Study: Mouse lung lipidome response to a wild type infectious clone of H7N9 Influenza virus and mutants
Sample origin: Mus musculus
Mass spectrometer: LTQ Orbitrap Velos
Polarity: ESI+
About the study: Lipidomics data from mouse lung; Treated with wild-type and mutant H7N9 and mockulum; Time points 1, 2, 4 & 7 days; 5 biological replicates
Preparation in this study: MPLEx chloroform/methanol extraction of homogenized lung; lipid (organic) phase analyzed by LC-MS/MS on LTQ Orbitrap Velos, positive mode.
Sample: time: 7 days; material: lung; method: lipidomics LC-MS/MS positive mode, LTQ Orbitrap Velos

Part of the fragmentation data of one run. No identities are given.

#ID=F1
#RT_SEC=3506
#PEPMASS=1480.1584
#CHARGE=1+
# ProductMz  Relative intensity %
718.7195  4
720.6294  24
721.6409  6
732.7405  2
733.8336  3
734.6499  56
746.6781  100
747.6995  4
748.6000  12
759.7105  5
760.6802  25
761.6567  2
762.7071  5
774.7300  3
903.6965  7
904.7023  5
917.7782  8
929.7452  4
1421.2507  6
//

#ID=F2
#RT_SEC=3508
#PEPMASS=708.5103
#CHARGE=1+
# ProductMz  Relative intensity %
184.0731  13
185.0767  2
439.2031  3
495.2655  61
551.3276  100
607.3904  67
663.4525  16
//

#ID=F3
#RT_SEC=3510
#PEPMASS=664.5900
# ProductMz  Relative intensity %
551.3596  4
552.3794  13
607.6077  16
608.4366  100
609.1367  5
629.5640  2
//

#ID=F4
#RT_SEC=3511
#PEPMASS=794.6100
# ProductMz  Relative intensity %
184.0239  25
611.6936  3
652.8976  6
653.6011  100
654.2985  4
734.6694  6
735.6105  65
751.5864  4
//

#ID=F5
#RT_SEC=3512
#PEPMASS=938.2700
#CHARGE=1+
# ProductMz  Relative intensity %
248.8794  18
269.0316  29
281.1543  51
283.1971  42
285.0352  24
297.1340  22
298.8018  31
342.0985  25
342.9676  27
356.1755  100
357.0974  43
358.9587  21
371.2589  26
372.2589  80
373.1262  26
385.3779  18
429.1743  22
430.2325  42
432.1207  18
445.2212  56
447.2570  59
520.1013  29
521.5184  22
522.2670  22
554.8649  24
654.2805  38
700.5776  20
749.5315  31
818.7014  34
820.3962  27
877.6909  52
878.5969  47
889.3510  27
895.6073  51
920.6254  73
921.7111  31
//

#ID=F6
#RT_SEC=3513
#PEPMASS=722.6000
# ProductMz  Relative intensity %
184.0731  100
185.0768  25
186.0774  11
598.5525  5
//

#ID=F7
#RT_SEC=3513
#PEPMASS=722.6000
# ProductMz  Relative intensity %
184.0125  100
185.0048  31
185.9853  14
598.5680  22
//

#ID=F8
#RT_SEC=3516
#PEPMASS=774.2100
# ProductMz  Relative intensity %
183.9872  100
184.9857  13
206.9974  2
237.0280  25
311.0894  3
355.0282  4
371.0462  6
429.0749  3
632.5886  15
633.5690  4
650.6418  19
731.4554  9
//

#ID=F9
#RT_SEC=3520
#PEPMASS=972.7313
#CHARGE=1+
# ProductMz  Relative intensity %
326.1552  2
345.2525  2
630.7487  26
648.7610  7
690.5436  2
788.7393  4
789.7526  9
790.6925  2
810.7841  2
890.8088  2
912.8933  3
954.7764  100
955.6561  6
//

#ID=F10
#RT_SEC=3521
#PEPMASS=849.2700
# ProductMz  Relative intensity %
184.0478  100
185.0644  6
267.0092  8
281.0488  9
282.0606  5
297.2322  2
298.2737  2
341.0872  11
342.1583  6
355.1134  24
356.0696  21
371.1665  32
372.1306  24
429.2273  15
430.1185  19
445.1263  25
446.1618  25
503.2162  5
504.2467  5
519.1975  4
520.2482  9
592.6465  2
594.3024  3
666.7070  7
707.7961  13
708.7800  20
772.6598  3
788.6785  3
789.7140  14
790.6436  75
791.5238  2
817.9816  3
831.5061  11
832.7642  2
//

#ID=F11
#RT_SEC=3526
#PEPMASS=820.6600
# ProductMz  Relative intensity %
184.0469  62
635.7410  4
677.5972  3
678.6641  12
679.6571  91
759.7306  3
760.6189  38
761.6494  40
762.7006  100
776.6866  12
777.6284  21
802.7809  9
//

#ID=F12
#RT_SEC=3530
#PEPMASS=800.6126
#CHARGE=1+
# ProductMz  Relative intensity %
184.0565  100
185.0089  5
186.0007  2
414.2789  3
657.6753  4
658.6571  9
659.6522  26
677.6293  3
740.6584  3
741.5854  27
756.5792  7
757.5868  39
782.8049  2
//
